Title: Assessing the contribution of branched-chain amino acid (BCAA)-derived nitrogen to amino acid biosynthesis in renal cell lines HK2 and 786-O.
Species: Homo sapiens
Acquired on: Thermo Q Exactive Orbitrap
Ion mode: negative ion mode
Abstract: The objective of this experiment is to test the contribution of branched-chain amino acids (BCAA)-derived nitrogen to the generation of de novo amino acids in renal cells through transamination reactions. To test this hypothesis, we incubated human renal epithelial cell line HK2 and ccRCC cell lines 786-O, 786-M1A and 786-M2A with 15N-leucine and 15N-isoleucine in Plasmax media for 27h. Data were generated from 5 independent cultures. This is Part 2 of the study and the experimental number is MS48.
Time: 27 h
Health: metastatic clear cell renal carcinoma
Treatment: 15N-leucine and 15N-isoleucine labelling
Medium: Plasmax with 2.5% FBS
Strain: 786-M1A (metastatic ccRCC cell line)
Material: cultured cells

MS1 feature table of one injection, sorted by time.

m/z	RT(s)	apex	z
252.883	556	1.1e5	-
234.921	556	1.1e5	-
174.961	556	1.0e5	-
335.935	556	8.5e4	-
183.015	556	8.4e4	-
181.071	556	7.8e4	-
188.939	556	6.2e4	-
273.882	556	5.4e4	-
140.978	556	5.3e4	-
89.024	558	4.4e5	-
235.953	558	3.3e5	-
113.024	558	3.0e5	-
195.905	558	1.9e5	-
233.923	558	1.6e5	-
146.965	558	1.4e5	-
286.911	558	1.0e5	-
228.931	558	1.0e5	-
162.959	558	9.8e4	-
216.035	558	6.9e4	-
374.093	558	5.5e4	-
288.908	558	5.5e4	-
108.045	558	5.0e4	-
102.056	559	4.3e5	-
310.113	559	3.0e5	1
129.019	559	9.2e4	-
172.142	559	8.9e4	-
219.102	559	5.6e4	-
196.903	559	5.5e4	-
173.957	560	5.7e5	-
103.999	560	5.3e5	-
95.980	560	4.9e5	-
114.936	560	2.3e5	-
155.946	560	1.2e5	-
168.049	560	9.1e4	-
117.928	560	8.4e4	-
268.103	560	6.9e4	-
302.072	560	5.3e4	-
298.000	560	5.3e4	-
90.971	561	6.0e5	-
174.954	561	4.1e5	-
